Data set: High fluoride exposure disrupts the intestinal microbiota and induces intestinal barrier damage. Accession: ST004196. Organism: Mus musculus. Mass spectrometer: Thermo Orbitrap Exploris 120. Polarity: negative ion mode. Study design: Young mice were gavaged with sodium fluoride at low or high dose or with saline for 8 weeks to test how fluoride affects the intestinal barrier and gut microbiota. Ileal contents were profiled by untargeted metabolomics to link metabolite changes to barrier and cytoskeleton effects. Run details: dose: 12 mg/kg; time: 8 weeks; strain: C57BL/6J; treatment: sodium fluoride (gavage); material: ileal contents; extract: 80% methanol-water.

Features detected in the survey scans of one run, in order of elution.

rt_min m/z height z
0.05 88.9879 1.4e6 -
0.05 89.0243 2.8e6 -
0.09 88.9879 1.3e6 -
0.13 88.9878 1.2e6 -
0.13 146.9383 1.7e6 -
0.15 146.9383 1.7e6 -
0.16 88.9879 1.2e6 -
0.17 117.0191 4.1e5 -
0.20 117.0191 4.2e5 -
0.21 146.9383 1.7e6 -
0.26 88.9879 1.3e6 -
0.28 146.9383 1.7e6 -
0.32 89.0242 2.9e6 -
0.35 89.0242 3.0e6 -
0.38 117.0191 4.2e5 -
0.40 146.9383 1.8e6 -
0.45 88.9879 1.3e6 -
0.48 146.9383 1.8e6 -
0.48 75.0086 1.5e6 -
0.48 89.0242 2.9e6 -
0.49 294.8793 6.2e5 1
0.50 170.8329 1.3e6 -
0.50 172.8299 8.3e5 -
0.50 168.8359 7.7e5 -
0.50 174.8284 4.0e5 -
0.50 304.9079 3.1e6 1
0.50 148.9494 1.2e6 1
0.50 275.9054 9.2e5 1
0.51 389.8854 6.1e5 1
0.52 376.9094 1.1e6 1
0.52 306.9070 7.2e5 -
0.52 198.9223 3.7e5 -
0.52 262.9296 3.1e6 1
0.52 472.9238 2.7e6 -
0.52 586.9042 1.7e6 -
0.52 418.8884 1.6e6 1
0.52 473.9249 1.5e6 -
0.52 588.9029 1.5e6 1
0.52 587.9053 1.2e6 -
0.52 616.8981 1.1e6 1
0.52 614.8986 1.0e6 -
0.52 730.8785 9.8e5 1
0.52 426.8823 9.6e5 1
0.52 615.8999 8.8e5 -
0.52 728.8790 6.9e5 -
0.52 729.8799 6.8e5 2
0.52 532.8700 6.4e5 1
0.52 559.9105 4.4e5 -
0.52 560.9085 4.0e5 1
0.52 284.9076 3.7e5 -
0.52 307.9065 3.7e5 -
0.52 672.8893 3.6e5 2
0.53 516.8961 2.6e6 -
0.53 474.9219 1.8e6 1
0.53 517.8971 1.5e6 -
0.53 312.9024 1.5e6 1
0.53 518.8940 1.4e6 1
0.53 316.8977 7.2e5 1
0.53 558.9092 5.7e5 -
0.53 602.8805 5.6e5 -
0.53 430.8776 5.1e5 1
0.53 631.8774 4.3e5 -
0.53 603.8813 4.2e5 -
0.53 630.8758 4.2e5 -
0.53 746.8554 4.2e5 1
0.53 506.8706 3.8e5 1
0.53 744.8568 3.7e5 -
0.53 130.9834 1.5e6 -
0.53 289.9485 1.3e6 1
0.53 244.9635 1.3e6 -
0.53 276.9525 1.2e6 -
0.53 604.8792 4.7e5 1
0.53 358.9434 4.3e5 -
0.53 245.9644 3.9e5 -
0.54 601.0185 1.7e6 -
0.54 603.0173 1.2e6 1
0.54 602.0197 1.2e6 -
0.54 616.9963 7.5e5 1
0.54 714.9980 4.9e5 -
0.54 716.0001 4.1e5 -
0.54 175.9683 3.9e5 -
0.54 503.0157 1.2e6 -
0.54 587.1383 7.0e5 -
0.54 275.0555 5.0e5 -
0.54 701.1181 4.7e5 -
0.54 375.1248 4.0e5 -
0.54 146.9609 3.5e5 -
0.55 441.0456 2.3e6 -
0.55 454.9258 2.0e6 1
0.55 287.0841 1.8e6 -
0.55 222.0368 1.5e6 -
0.55 356.9228 1.4e6 -
0.55 382.0218 1.3e6 -
0.55 307.1504 1.3e6 1
0.55 268.0420 1.2e6 -
0.55 555.0260 1.0e6 -
0.55 470.9031 1.0e6 -
0.55 216.9368 4.9e5 -
0.55 387.1838 4.4e5 -
0.55 291.0274 4.0e5 -
0.55 509.0331 2.3e6 -
0.55 336.0292 1.7e6 1
0.55 577.0205 1.6e6 -
0.55 424.9096 1.4e6 -
0.55 522.9134 1.2e6 -
0.55 590.9010 1.1e6 1
0.55 290.0235 6.8e5 -
0.55 691.0005 5.6e5 -
0.55 463.0400 3.2e6 1
0.55 476.9203 3.1e6 1
0.55 395.0525 2.9e6 1
0.55 544.9076 2.3e6 1
0.55 242.9433 1.8e6 -
0.55 355.0712 1.6e6 -
0.55 310.9289 1.5e6 -
0.55 612.8949 1.4e6 -
0.55 423.0586 1.4e6 -
0.55 645.0075 9.2e5 1
0.55 492.8966 8.6e5 -
0.55 404.0168 8.1e5 -
0.55 560.8836 7.8e5 -
0.55 628.8702 6.4e5 -
0.55 358.0107 6.2e5 -
0.55 479.0148 5.7e5 -
0.55 658.8882 5.1e5 -
0.55 411.0288 4.2e5 -
0.55 352.9109 3.8e5 -
0.56 288.1195 2.9e6 1
0.56 531.0276 2.1e6 1
0.56 599.0148 1.9e6 1
0.56 667.0023 1.5e6 1
0.56 734.9887 1.2e6 -
0.56 491.0459 1.1e6 1
0.56 472.0044 1.1e6 -
0.56 680.8826 9.8e5 1
0.56 539.9916 9.0e5 -
0.56 559.0331 7.5e5 1
0.56 614.9899 7.1e5 -
0.56 547.0018 7.0e5 -
0.56 242.1141 6.1e5 -
0.56 607.9792 5.7e5 -
0.56 695.0090 5.5e5 -
0.56 375.1376 5.0e5 -
0.56 748.8696 4.8e5 -
0.56 696.8569 4.8e5 -
0.56 675.9663 4.6e5 -
0.56 764.8450 4.5e5 -
0.56 402.8837 4.0e5 -
0.56 306.9183 3.6e5 -
0.56 378.9144 3.0e6 1
0.56 634.8893 2.7e6 1
0.56 485.0341 2.6e6 1
0.56 582.8769 2.2e6 1
0.56 514.8897 2.1e6 1
0.56 446.9021 2.0e6 -
0.56 417.0468 2.0e6 -
0.56 702.8765 1.8e6 1
0.56 349.0594 1.7e6 -
0.56 281.0725 1.3e6 -
0.56 213.0852 1.3e6 -
0.56 770.8643 1.0e6 -
0.56 394.8896 8.5e5 -
0.56 802.9763 7.5e5 -
0.56 627.0204 7.1e5 -
0.56 682.9766 6.9e5 -
0.56 750.9628 6.1e5 -
0.56 462.8769 5.9e5 -
0.56 818.9501 5.7e5 -
0.56 598.8519 5.7e5 -
0.56 870.9637 5.6e5 -
0.56 886.9368 5.5e5 -
0.56 838.8506 5.2e5 -
0.56 762.9984 3.9e5 -
0.56 443.1257 3.8e5 -
0.56 846.9630 3.7e5 -
0.56 730.0723 3.5e5 -
0.57 621.0089 2.4e6 1
0.57 553.0213 2.2e6 1
0.57 650.8638 1.8e6 1
0.57 718.8512 1.5e6 1
0.57 312.0183 1.1e6 -
0.57 824.9703 1.1e6 -
0.57 786.8387 9.6e5 -
0.57 854.8256 6.1e5 -
0.57 928.8322 5.9e5 -
0.57 530.8645 5.8e5 -
0.57 749.1154 4.1e5 -
0.57 802.8113 4.1e5 -
0.57 922.8122 3.8e5 -
0.57 792.8582 2.9e6 1
0.57 493.9988 2.6e6 1
0.57 688.9963 2.3e6 1
0.57 704.9702 1.6e6 -
0.57 756.9834 1.6e6 -
0.57 860.8454 1.5e6 -
0.57 697.9604 1.4e6 -
0.57 636.9829 1.3e6 -
0.57 772.9574 1.3e6 -
0.57 698.8640 1.2e6 -
0.57 732.8583 1.2e6 -
